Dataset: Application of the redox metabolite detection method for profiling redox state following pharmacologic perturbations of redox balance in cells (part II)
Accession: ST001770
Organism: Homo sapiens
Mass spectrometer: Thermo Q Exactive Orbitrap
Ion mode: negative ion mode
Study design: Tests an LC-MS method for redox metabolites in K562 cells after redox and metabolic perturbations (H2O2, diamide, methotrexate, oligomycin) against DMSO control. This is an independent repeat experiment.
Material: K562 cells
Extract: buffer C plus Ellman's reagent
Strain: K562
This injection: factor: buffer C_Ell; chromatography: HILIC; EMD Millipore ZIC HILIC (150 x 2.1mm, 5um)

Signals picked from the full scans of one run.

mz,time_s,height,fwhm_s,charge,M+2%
258.008,245,1.3e6,13,-,-
229.998,245,1.0e6,8,-,-
124.987,247,1.6e6,17,-,-
416.948,247,1.4e6,16,-,-
258.012,248,1.7e6,12,-,-
122.991,249,4.7e7,17,-,-
123.986,249,2.7e6,21,-,-
258.090,249,2.4e6,8,-,-
258.031,249,1.8e6,6,-,-
257.870,249,1.8e6,13,-,-
257.935,252,3.4e6,6,-,-
257.956,252,2.6e6,7,-,-
812.925,252,2.4e6,25,-,-
106.996,252,2.1e6,15,-,-
394.878,252,2.0e6,4,-,-
87.995,252,1.9e6,17,-,-
258.548,252,1.1e6,6,-,-
261.973,254,6.5e6,48,-,-
233.977,254,1.5e6,4,-,-
135.986,256,6.6e6,36,-,-
258.094,256,3.7e6,11,-,-
173.007,256,2.0e6,13,-,-
197.481,258,5.3e6,8,-,-
164.989,258,3.8e6,55,-,-
197.977,258,3.6e6,15,-,-
258.999,258,3.5e6,21,-,-
184.023,258,2.5e6,13,-,-
350.965,258,1.5e6,11,-,-
110.991,260,4.6e7,32,-,-
151.981,260,6.0e6,47,-,-
398.968,260,5.9e6,31,-,-
228.979,260,4.2e6,20,-,-
225.997,260,4.0e6,9,-,-
258.027,260,3.7e6,4,-,-
202.987,260,3.0e6,17,-,-
140.991,260,2.9e6,8,-,-
188.984,260,2.4e6,11,-,-
153.989,260,2.2e6,15,-,-
231.995,260,1.9e6,15,-,-
122.991,262,6.2e7,23,-,-
153.993,262,1.8e7,55,-,-
230.982,262,1.1e7,36,-,-
216.979,262,7.6e6,49,-,-
198.002,262,3.4e6,36,-,-
226.009,262,3.2e6,13,-,-
138.992,262,2.8e6,15,-,-
258.008,262,2.5e6,15,-,-
257.868,262,2.4e6,6,-,-
275.973,263,6.4e6,45,-,-
171.988,264,6.1e6,42,-,-
94.996,264,3.6e6,34,-,-
277.995,264,2.3e6,6,-,-
241.975,264,2.1e6,18,-,-
124.994,266,1.1e7,74,-,-
394.931,266,6.6e6,30,-,-
171.015,266,6.6e6,45,-,-
217.987,266,6.6e6,49,-,-
201.021,266,4.0e6,38,-,-
228.996,266,3.0e6,12,-,-
214.995,266,2.6e6,19,-,-
82.996,266,1.9e6,8,-,-
229.998,266,1.5e6,6,-,-
261.980,267,2.6e7,43,-,-
229.987,268,3.6e8,49,1,-
257.993,268,2.0e7,48,-,-
154.985,268,1.5e7,49,-,-
394.987,268,1.4e7,22,1,-
172.023,268,1.1e7,49,-,-
245.982,268,6.5e6,44,-,-
201.992,268,5.2e6,38,-,-
162.002,268,5.2e6,49,-,-
177.979,268,4.9e6,49,-,-
98.743,268,4.7e6,53,-,-
258.029,268,3.5e6,7,-,-
106.996,268,3.1e6,25,-,-
234.970,268,3.0e6,38,-,-
212.984,268,2.9e6,34,-,-
200.013,268,2.8e6,47,-,-
395.054,268,2.1e6,6,-,-
176.984,268,2.1e6,11,-,-
227.000,268,1.3e6,11,-,-
261.525,270,1.4e6,51,-,-
152.989,271,2.6e8,55,-,-
213.992,271,1.8e7,49,-,-
107.991,271,1.8e7,61,-,-
138.020,271,1.6e7,49,-,-
305.971,271,5.5e6,45,-,-
168.984,271,5.2e6,40,-,-
227.005,272,2.1e7,47,-,-
276.982,272,5.6e6,45,-,-
258.996,272,2.2e6,13,-,-
261.533,272,2.0e6,49,-,-
257.996,273,2.7e7,48,-,-
308.982,273,2.7e7,49,-,-
232.974,273,2.3e7,47,-,-
260.993,273,2.3e7,32,-,-
394.993,273,1.8e7,51,-,-
170.995,273,1.0e7,38,-,-
274.980,273,1.0e7,45,-,-
204.979,273,8.5e6,42,-,-
258.004,273,6.5e6,37,-,-
308.991,273,4.9e6,22,-,-
395.008,273,3.9e6,28,-,-
154.963,273,2.5e6,19,-,-
791.945,275,1.3e8,34,-,-
350.976,275,7.8e7,47,-,-
260.988,275,3.0e7,44,-,-
242.982,275,2.0e7,47,-,-
87.885,275,1.2e7,38,-,-
233.982,275,1.1e7,43,-,-
198.990,275,9.9e6,49,-,-
304.978,275,9.1e6,39,1,-
155.000,275,9.1e6,51,-,-
215.995,275,8.0e6,47,-,-
175.010,275,5.3e6,47,-,-
232.986,275,4.9e6,15,-,-
174.984,275,4.4e6,21,-,-
257.870,275,4.0e6,3,-,-
87.997,275,3.9e6,23,-,-
321.985,275,3.7e6,26,-,-
212.018,275,3.0e6,30,-,-
277.995,275,2.9e6,6,-,-
228.008,275,2.8e6,6,-,-
188.984,275,2.8e6,13,-,-
352.971,276,7.0e6,46,-,-
196.979,277,4.1e7,47,-,-
200.018,277,2.9e7,49,-,-
199.010,277,2.1e7,49,-,-
205.987,277,1.3e7,51,-,-
257.963,277,9.5e6,46,-,-
203.995,277,9.0e6,49,-,-
277.976,277,8.6e6,44,-,-
155.993,277,6.9e6,45,-,-
123.994,277,4.9e6,51,-,-
214.987,277,4.4e6,19,-,-
262.983,277,3.1e6,15,-,-
257.935,277,3.0e6,19,-,-
202.987,277,2.9e6,15,-,-
87.995,277,2.6e6,30,-,-
307.004,277,2.3e6,8,-,-
306.967,277,2.3e6,14,-,-
258.032,277,2.2e6,13,-,-
262.977,277,2.2e6,11,-,-
231.995,277,1.9e6,13,-,-
262.989,278,2.0e6,38,-,-
257.982,279,3.7e9,49,1,9
138.986,279,4.9e8,49,1,5
169.992,279,1.2e8,51,-,-
197.987,279,1.2e8,49,-,-
273.977,279,6.9e7,49,-,-
303.975,279,5.6e7,49,-,-
110.991,279,5.2e7,15,1,6
231.990,279,3.4e7,46,1,10
228.013,279,1.8e7,41,1,-
244.973,279,8.3e6,43,-,-
395.001,279,7.4e6,38,-,-
201.002,279,4.8e6,47,-,-
139.985,279,4.1e6,49,-,-
229.959,279,4.0e6,28,-,-
309.985,279,3.7e6,36,-,-
87.009,279,2.3e6,17,-,-
227.000,279,2.2e6,8,-,-
395.941,279,1.9e6,15,-,-
395.048,279,1.6e6,15,-,-
301.012,279,1.5e6,17,-,-
235.977,279,1.4e6,8,-,-
276.988,280,9.6e6,35,-,-
394.966,281,2.7e9,52,1,8
790.943,281,3.7e8,38,-,-
306.986,281,2.9e8,50,1,-
153.997,281,1.1e8,53,-,-
792.940,281,8.3e7,38,1,11
351.979,281,1.1e7,47,-,-
87.883,281,9.0e6,38,-,-
199.983,281,7.9e6,47,-,-
398.956,281,4.6e6,47,-,-
257.960,281,4.6e6,16,-,-
256.974,281,4.6e6,14,-,-
261.996,281,4.0e6,33,-,-
159.985,281,3.9e6,17,-,-
134.007,281,3.8e6,38,-,-
243.985,281,3.8e6,6,-,-
233.977,281,2.7e6,8,-,-
184.023,281,2.2e6,19,-,-
88.105,281,2.2e6,25,-,-
78.906,281,1.7e6,15,-,-
275.980,283,7.4e7,49,-,-
231.983,283,3.3e7,46,-,-
394.939,283,1.6e7,53,-,-
258.092,283,4.3e6,22,-,-
259.971,283,3.1e6,28,-,-
123.986,283,2.9e6,30,-,-
88.107,283,2.2e6,8,-,-
120.999,283,1.8e6,8,-,-
82.996,283,1.7e6,13,-,-
394.945,284,1.5e7,49,-,-
218.104,285,1.8e7,21,-,-
353.974,285,1.2e6,6,-,-
197.481,288,2.4e6,11,-,-
258.012,288,1.7e6,6,-,-
